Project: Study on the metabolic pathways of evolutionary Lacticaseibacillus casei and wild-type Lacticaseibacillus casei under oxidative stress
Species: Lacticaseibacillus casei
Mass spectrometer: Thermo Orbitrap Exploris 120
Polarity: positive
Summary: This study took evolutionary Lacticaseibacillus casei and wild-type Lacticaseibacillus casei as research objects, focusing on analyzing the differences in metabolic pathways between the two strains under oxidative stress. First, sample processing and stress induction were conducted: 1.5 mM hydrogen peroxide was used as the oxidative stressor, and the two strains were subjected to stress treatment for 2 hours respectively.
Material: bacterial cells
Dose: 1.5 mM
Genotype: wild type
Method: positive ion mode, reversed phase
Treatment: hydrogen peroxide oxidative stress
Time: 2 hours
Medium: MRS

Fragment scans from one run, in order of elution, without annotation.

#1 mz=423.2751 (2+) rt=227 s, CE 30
peak_mz: 89.0597 intensity: 100
peak_mz: 90.0628 intensity: 3
peak_mz: 102.0675 intensity: 19
peak_mz: 111.0726 intensity: 2
peak_mz: 124.0806 intensity: 17
peak_mz: 131.0704 intensity: 5
peak_mz: 133.0859 intensity: 83
peak_mz: 134.0892 intensity: 3
peak_mz: 146.0939 intensity: 6
peak_mz: 155.0990 intensity: 14
peak_mz: 175.0963 intensity: 2
peak_mz: 177.1121 intensity: 27
peak_mz: 199.1256 intensity: 2
peak_mz: 221.1379 intensity: 4

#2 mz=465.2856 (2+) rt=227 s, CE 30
peak_mz: 99.0441 intensity: 23
peak_mz: 111.0441 intensity: 17
peak_mz: 113.0594 intensity: 6
peak_mz: 122.0650 intensity: 13
peak_mz: 129.0549 intensity: 7
peak_mz: 131.0707 intensity: 9
peak_mz: 133.0860 intensity: 100
peak_mz: 144.0783 intensity: 8
peak_mz: 155.0701 intensity: 15
peak_mz: 166.0913 intensity: 8
peak_mz: 173.0811 intensity: 5
peak_mz: 175.0960 intensity: 6
peak_mz: 177.1122 intensity: 28
peak_mz: 219.1233 intensity: 5

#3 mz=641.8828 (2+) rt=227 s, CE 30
peak_mz: 134.0893 intensity: 16
peak_mz: 137.0599 intensity: 33
peak_mz: 151.0973 intensity: 14
peak_mz: 155.0702 intensity: 33
peak_mz: 175.0965 intensity: 22
peak_mz: 177.1121 intensity: 100
peak_mz: 195.1227 intensity: 28
peak_mz: 199.0961 intensity: 24
peak_mz: 239.1494 intensity: 27
peak_mz: 243.1229 intensity: 22
peak_mz: 283.1757 intensity: 29
peak_mz: 287.1487 intensity: 17
peak_mz: 327.2000 intensity: 16
peak_mz: 331.1753 intensity: 18

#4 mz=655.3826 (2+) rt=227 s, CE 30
peak_mz: 137.0594 intensity: 47
peak_mz: 139.0753 intensity: 12
peak_mz: 151.0971 intensity: 14
peak_mz: 155.0702 intensity: 55
peak_mz: 175.0968 intensity: 20
peak_mz: 177.1122 intensity: 100
peak_mz: 195.1230 intensity: 22
peak_mz: 199.0962 intensity: 28
peak_mz: 239.1491 intensity: 17
peak_mz: 243.1225 intensity: 19
peak_mz: 283.1756 intensity: 18
peak_mz: 287.1498 intensity: 18
peak_mz: 331.1756 intensity: 19
peak_mz: 375.2000 intensity: 15

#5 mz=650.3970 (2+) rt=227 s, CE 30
peak_mz: 137.0595 intensity: 24
peak_mz: 151.0965 intensity: 16
peak_mz: 155.0701 intensity: 37
peak_mz: 175.0967 intensity: 23
peak_mz: 177.1122 intensity: 100
peak_mz: 195.1226 intensity: 26
peak_mz: 199.0968 intensity: 21
peak_mz: 221.1382 intensity: 13
peak_mz: 239.1491 intensity: 37
peak_mz: 243.1233 intensity: 18
peak_mz: 283.1750 intensity: 28
peak_mz: 287.1486 intensity: 23
peak_mz: 327.2010 intensity: 15
peak_mz: 331.1757 intensity: 18

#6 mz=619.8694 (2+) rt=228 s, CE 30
peak_mz: 131.0701 intensity: 8
peak_mz: 133.0859 intensity: 100
peak_mz: 134.0895 intensity: 13
peak_mz: 137.0602 intensity: 6
peak_mz: 151.0964 intensity: 4
peak_mz: 155.0703 intensity: 7
peak_mz: 175.0966 intensity: 4
peak_mz: 177.1120 intensity: 22
peak_mz: 178.1154 intensity: 3
peak_mz: 195.1235 intensity: 7
peak_mz: 199.0963 intensity: 3
peak_mz: 239.1480 intensity: 6
peak_mz: 283.1770 intensity: 6
peak_mz: 327.2007 intensity: 4

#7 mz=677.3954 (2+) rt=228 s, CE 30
peak_mz: 155.0700 intensity: 52
peak_mz: 175.0967 intensity: 18
peak_mz: 177.1121 intensity: 100
peak_mz: 195.1224 intensity: 17
peak_mz: 199.0964 intensity: 11
peak_mz: 221.1391 intensity: 9
peak_mz: 239.1492 intensity: 20
peak_mz: 243.1229 intensity: 17
peak_mz: 283.1752 intensity: 20
peak_mz: 287.1507 intensity: 21
peak_mz: 331.1738 intensity: 20
peak_mz: 375.2015 intensity: 11
peak_mz: 419.2285 intensity: 12
peak_mz: 463.2546 intensity: 9

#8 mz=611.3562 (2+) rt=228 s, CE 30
peak_mz: 131.0700 intensity: 8
peak_mz: 133.0860 intensity: 100
peak_mz: 134.0894 intensity: 14
peak_mz: 137.0603 intensity: 8
peak_mz: 151.0967 intensity: 3
peak_mz: 155.0703 intensity: 8
peak_mz: 175.0961 intensity: 3
peak_mz: 177.1122 intensity: 16
peak_mz: 178.1172 intensity: 3
peak_mz: 195.1228 intensity: 5
peak_mz: 199.0969 intensity: 4
peak_mz: 226.9328 intensity: 3
peak_mz: 239.1486 intensity: 4
peak_mz: 243.1237 intensity: 3

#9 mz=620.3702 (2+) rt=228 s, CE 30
peak_mz: 131.0706 intensity: 6
peak_mz: 133.0860 intensity: 100
peak_mz: 134.0894 intensity: 5
peak_mz: 137.0601 intensity: 5
peak_mz: 151.0967 intensity: 4
peak_mz: 155.0705 intensity: 8
peak_mz: 175.0970 intensity: 5
peak_mz: 177.1122 intensity: 26
peak_mz: 195.1229 intensity: 7
peak_mz: 199.0962 intensity: 4
peak_mz: 221.1385 intensity: 4
peak_mz: 239.1483 intensity: 7
peak_mz: 243.1223 intensity: 4
peak_mz: 283.1754 intensity: 7

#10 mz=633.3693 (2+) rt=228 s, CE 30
peak_mz: 133.0860 intensity: 100
peak_mz: 134.0896 intensity: 14
peak_mz: 137.0598 intensity: 8
peak_mz: 151.0968 intensity: 3
peak_mz: 155.0704 intensity: 8
peak_mz: 175.0965 intensity: 4
peak_mz: 177.1125 intensity: 18
peak_mz: 178.1153 intensity: 4
peak_mz: 195.1227 intensity: 3
peak_mz: 199.0967 intensity: 4
peak_mz: 226.9323 intensity: 3
peak_mz: 239.1491 intensity: 4
peak_mz: 243.1219 intensity: 3
peak_mz: 283.1754 intensity: 3

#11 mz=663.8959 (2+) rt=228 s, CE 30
peak_mz: 151.0967 intensity: 17
peak_mz: 155.0702 intensity: 53
peak_mz: 175.0969 intensity: 24
peak_mz: 177.1122 intensity: 100
peak_mz: 195.1226 intensity: 23
peak_mz: 199.0969 intensity: 21
peak_mz: 221.1382 intensity: 18
peak_mz: 239.1492 intensity: 35
peak_mz: 243.1229 intensity: 29
peak_mz: 283.1744 intensity: 26
peak_mz: 287.1483 intensity: 23
peak_mz: 302.1495 intensity: 34
peak_mz: 327.2011 intensity: 16
peak_mz: 375.2005 intensity: 18

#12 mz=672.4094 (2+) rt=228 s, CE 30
peak_mz: 151.0968 intensity: 11
peak_mz: 155.0702 intensity: 42
peak_mz: 175.0967 intensity: 21
peak_mz: 177.1121 intensity: 100
peak_mz: 195.1225 intensity: 23
peak_mz: 199.0961 intensity: 20
peak_mz: 221.1389 intensity: 15
peak_mz: 239.1489 intensity: 27
peak_mz: 243.1232 intensity: 21
peak_mz: 283.1753 intensity: 25
peak_mz: 287.1484 intensity: 18
peak_mz: 327.2007 intensity: 11
peak_mz: 331.1749 intensity: 13
peak_mz: 375.1997 intensity: 13

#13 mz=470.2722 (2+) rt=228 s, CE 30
peak_mz: 99.0441 intensity: 34
peak_mz: 100.0526 intensity: 6
peak_mz: 102.0676 intensity: 6
peak_mz: 111.0440 intensity: 21
peak_mz: 113.0598 intensity: 8
peak_mz: 122.0650 intensity: 22
peak_mz: 125.0595 intensity: 6
peak_mz: 129.0544 intensity: 8
peak_mz: 131.0702 intensity: 11
peak_mz: 133.0859 intensity: 100
peak_mz: 144.0782 intensity: 14
peak_mz: 155.0703 intensity: 17
peak_mz: 166.0912 intensity: 8
peak_mz: 177.1122 intensity: 15

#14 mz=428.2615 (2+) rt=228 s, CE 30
peak_mz: 90.0633 intensity: 5
peak_mz: 102.0675 intensity: 45
peak_mz: 102.5687 intensity: 2
peak_mz: 117.0909 intensity: 3
peak_mz: 124.0806 intensity: 21
peak_mz: 124.5823 intensity: 2
peak_mz: 131.0703 intensity: 4
peak_mz: 133.0859 intensity: 100
peak_mz: 134.0896 intensity: 2
peak_mz: 144.5945 intensity: 3
peak_mz: 146.0937 intensity: 8
peak_mz: 155.0990 intensity: 4
peak_mz: 177.1122 intensity: 22

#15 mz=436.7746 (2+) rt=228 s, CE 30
peak_mz: 102.0675 intensity: 27
peak_mz: 111.0729 intensity: 3
peak_mz: 117.0911 intensity: 2
peak_mz: 124.0807 intensity: 16
peak_mz: 124.5824 intensity: 3
peak_mz: 131.0702 intensity: 5
peak_mz: 133.0859 intensity: 100
peak_mz: 134.0895 intensity: 3
peak_mz: 146.0937 intensity: 8
peak_mz: 155.0988 intensity: 7
peak_mz: 175.0969 intensity: 3
peak_mz: 177.1123 intensity: 25
peak_mz: 221.1378 intensity: 2

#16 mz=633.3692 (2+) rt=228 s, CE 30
peak_mz: 133.0860 intensity: 100
peak_mz: 134.0896 intensity: 5
peak_mz: 137.0599 intensity: 5
peak_mz: 151.0957 intensity: 2
peak_mz: 155.0705 intensity: 8
peak_mz: 175.0972 intensity: 3
peak_mz: 177.1123 intensity: 18
peak_mz: 195.1225 intensity: 3
peak_mz: 199.0976 intensity: 3
peak_mz: 226.9353 intensity: 2
peak_mz: 239.1491 intensity: 4
peak_mz: 243.1233 intensity: 3
peak_mz: 283.1758 intensity: 4
peak_mz: 287.1491 intensity: 2

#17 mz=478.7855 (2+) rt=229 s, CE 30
peak_mz: 111.0441 intensity: 22
peak_mz: 113.0594 intensity: 6
peak_mz: 122.0651 intensity: 12
peak_mz: 129.0546 intensity: 8
peak_mz: 131.0703 intensity: 13
peak_mz: 133.0860 intensity: 100
peak_mz: 134.0894 intensity: 5
peak_mz: 137.0603 intensity: 4
peak_mz: 144.0782 intensity: 10
peak_mz: 155.0702 intensity: 15
peak_mz: 166.0918 intensity: 9
peak_mz: 173.0811 intensity: 5
peak_mz: 175.0968 intensity: 5
peak_mz: 177.1124 intensity: 24

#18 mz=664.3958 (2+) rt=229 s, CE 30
peak_mz: 155.0706 intensity: 34
peak_mz: 157.0861 intensity: 12
peak_mz: 175.0960 intensity: 26
peak_mz: 177.1120 intensity: 100
peak_mz: 195.1231 intensity: 20
peak_mz: 199.0963 intensity: 18
peak_mz: 221.1382 intensity: 14
peak_mz: 239.1488 intensity: 32
peak_mz: 243.1225 intensity: 24
peak_mz: 283.1756 intensity: 24
peak_mz: 287.1498 intensity: 12
peak_mz: 327.2018 intensity: 15
peak_mz: 331.1746 intensity: 13
peak_mz: 375.2002 intensity: 11

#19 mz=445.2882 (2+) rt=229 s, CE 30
peak_mz: 102.0676 intensity: 20
peak_mz: 111.0728 intensity: 2
peak_mz: 117.0911 intensity: 2
peak_mz: 124.0808 intensity: 15
peak_mz: 131.0702 intensity: 6
peak_mz: 133.0860 intensity: 100
peak_mz: 134.0896 intensity: 5
peak_mz: 146.0937 intensity: 8
peak_mz: 155.0992 intensity: 12
peak_mz: 168.1073 intensity: 3
peak_mz: 177.1123 intensity: 34
peak_mz: 199.1253 intensity: 4
peak_mz: 221.1377 intensity: 5
peak_mz: 226.9358 intensity: 2

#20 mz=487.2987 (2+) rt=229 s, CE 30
peak_mz: 111.0443 intensity: 15
peak_mz: 113.0598 intensity: 5
peak_mz: 122.0654 intensity: 6
peak_mz: 129.0547 intensity: 4
peak_mz: 131.0702 intensity: 10
peak_mz: 133.0860 intensity: 100
peak_mz: 134.0897 intensity: 4
peak_mz: 144.0785 intensity: 7
peak_mz: 155.0704 intensity: 14
peak_mz: 166.0918 intensity: 6
peak_mz: 173.0809 intensity: 5
peak_mz: 175.0968 intensity: 7
peak_mz: 177.1122 intensity: 26
peak_mz: 199.0961 intensity: 4

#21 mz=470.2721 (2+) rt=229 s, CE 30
peak_mz: 99.0441 intensity: 32
peak_mz: 102.0681 intensity: 7
peak_mz: 111.0441 intensity: 23
peak_mz: 113.0597 intensity: 6
peak_mz: 122.0652 intensity: 24
peak_mz: 125.0599 intensity: 6
peak_mz: 129.0545 intensity: 10
peak_mz: 131.0706 intensity: 11
peak_mz: 133.0859 intensity: 100
peak_mz: 134.0895 intensity: 6
peak_mz: 144.0783 intensity: 14
peak_mz: 155.0703 intensity: 17
peak_mz: 166.0916 intensity: 9
peak_mz: 177.1123 intensity: 17

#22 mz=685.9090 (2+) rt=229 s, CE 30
peak_mz: 151.0967 intensity: 15
peak_mz: 155.0702 intensity: 38
peak_mz: 175.0970 intensity: 16
peak_mz: 177.1123 intensity: 100
peak_mz: 195.1232 intensity: 23
peak_mz: 199.0965 intensity: 22
peak_mz: 221.1391 intensity: 12
peak_mz: 239.1484 intensity: 35
peak_mz: 243.1228 intensity: 16
peak_mz: 283.1761 intensity: 23
peak_mz: 287.1501 intensity: 14
peak_mz: 327.2014 intensity: 13
peak_mz: 331.1749 intensity: 14
peak_mz: 375.2010 intensity: 13

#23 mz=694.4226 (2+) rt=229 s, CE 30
peak_mz: 151.0968 intensity: 13
peak_mz: 155.0704 intensity: 30
peak_mz: 175.0965 intensity: 24
peak_mz: 177.1122 intensity: 100
peak_mz: 195.1225 intensity: 22
peak_mz: 199.0967 intensity: 17
peak_mz: 221.1384 intensity: 12
peak_mz: 239.1487 intensity: 30
peak_mz: 243.1222 intensity: 17
peak_mz: 283.1752 intensity: 26
peak_mz: 287.1497 intensity: 14
peak_mz: 327.2011 intensity: 16
peak_mz: 331.1753 intensity: 15
peak_mz: 375.2032 intensity: 12

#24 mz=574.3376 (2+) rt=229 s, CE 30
peak_mz: 125.0601 intensity: 3
peak_mz: 131.0705 intensity: 8
peak_mz: 133.0860 intensity: 100
peak_mz: 134.0895 intensity: 5
peak_mz: 137.0592 intensity: 6
peak_mz: 151.0969 intensity: 5
peak_mz: 155.0702 intensity: 11
peak_mz: 175.0967 intensity: 5
peak_mz: 177.1122 intensity: 19
peak_mz: 195.1225 intensity: 6
peak_mz: 199.0981 intensity: 6
peak_mz: 215.1395 intensity: 7
peak_mz: 239.1494 intensity: 5
peak_mz: 243.1227 intensity: 5

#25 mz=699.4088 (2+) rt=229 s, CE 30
peak_mz: 155.0702 intensity: 58
peak_mz: 175.0963 intensity: 24
peak_mz: 177.1124 intensity: 100
peak_mz: 195.1225 intensity: 21
peak_mz: 199.0965 intensity: 25
peak_mz: 221.1383 intensity: 13
peak_mz: 239.1497 intensity: 19
peak_mz: 243.1235 intensity: 17
peak_mz: 283.1761 intensity: 14
peak_mz: 287.1489 intensity: 19
peak_mz: 327.2018 intensity: 10
peak_mz: 331.1752 intensity: 17
peak_mz: 375.2016 intensity: 17
peak_mz: 419.2291 intensity: 12

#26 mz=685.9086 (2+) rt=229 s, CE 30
peak_mz: 155.0703 intensity: 41
peak_mz: 175.0961 intensity: 22
peak_mz: 177.1122 intensity: 100
peak_mz: 195.1224 intensity: 21
peak_mz: 199.0961 intensity: 16
peak_mz: 221.1387 intensity: 14
peak_mz: 239.1492 intensity: 28
peak_mz: 243.1231 intensity: 17
peak_mz: 283.1747 intensity: 27
peak_mz: 287.1490 intensity: 15
peak_mz: 327.2020 intensity: 16
peak_mz: 331.1774 intensity: 12
peak_mz: 371.2277 intensity: 11
peak_mz: 375.2016 intensity: 12

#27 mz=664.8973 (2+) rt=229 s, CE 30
peak_mz: 151.0963 intensity: 14
peak_mz: 155.0706 intensity: 38
peak_mz: 175.0967 intensity: 19
peak_mz: 177.1122 intensity: 100
peak_mz: 178.1158 intensity: 21
peak_mz: 195.1229 intensity: 23
peak_mz: 221.1389 intensity: 16
peak_mz: 226.9270 intensity: 11
peak_mz: 239.1486 intensity: 23
peak_mz: 243.1228 intensity: 14
peak_mz: 283.1752 intensity: 26
peak_mz: 287.1478 intensity: 15
peak_mz: 327.2005 intensity: 12
peak_mz: 375.2000 intensity: 12

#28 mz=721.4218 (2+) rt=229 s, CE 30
peak_mz: 155.0702 intensity: 49
peak_mz: 175.0970 intensity: 21
peak_mz: 177.1123 intensity: 100
peak_mz: 195.1228 intensity: 15
peak_mz: 199.0967 intensity: 16
peak_mz: 221.1392 intensity: 13
peak_mz: 239.1490 intensity: 16
peak_mz: 243.1223 intensity: 11
peak_mz: 283.1754 intensity: 14
peak_mz: 287.1484 intensity: 11
peak_mz: 327.1995 intensity: 11
peak_mz: 331.1734 intensity: 10
peak_mz: 375.2030 intensity: 16
peak_mz: 419.2262 intensity: 15

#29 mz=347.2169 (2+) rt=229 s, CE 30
peak_mz: 73.0284 intensity: 37
peak_mz: 80.0544 intensity: 36
peak_mz: 80.5562 intensity: 3
peak_mz: 87.0440 intensity: 14
peak_mz: 89.0597 intensity: 100
peak_mz: 90.0632 intensity: 4
peak_mz: 100.5680 intensity: 2
peak_mz: 102.0675 intensity: 31
peak_mz: 102.5693 intensity: 2
peak_mz: 124.0806 intensity: 19
peak_mz: 124.5825 intensity: 3
peak_mz: 133.0859 intensity: 55
peak_mz: 146.0940 intensity: 4
peak_mz: 177.1121 intensity: 12

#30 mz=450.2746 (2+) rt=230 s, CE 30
peak_mz: 100.5681 intensity: 3
peak_mz: 102.0675 intensity: 38
peak_mz: 102.5693 intensity: 3
peak_mz: 111.0732 intensity: 2
peak_mz: 117.0914 intensity: 3
peak_mz: 124.0807 intensity: 25
peak_mz: 124.5821 intensity: 2
peak_mz: 131.0701 intensity: 5
peak_mz: 133.0859 intensity: 100
peak_mz: 134.0898 intensity: 5
peak_mz: 146.0934 intensity: 6
peak_mz: 155.0988 intensity: 6
peak_mz: 159.1017 intensity: 2
peak_mz: 177.1121 intensity: 21
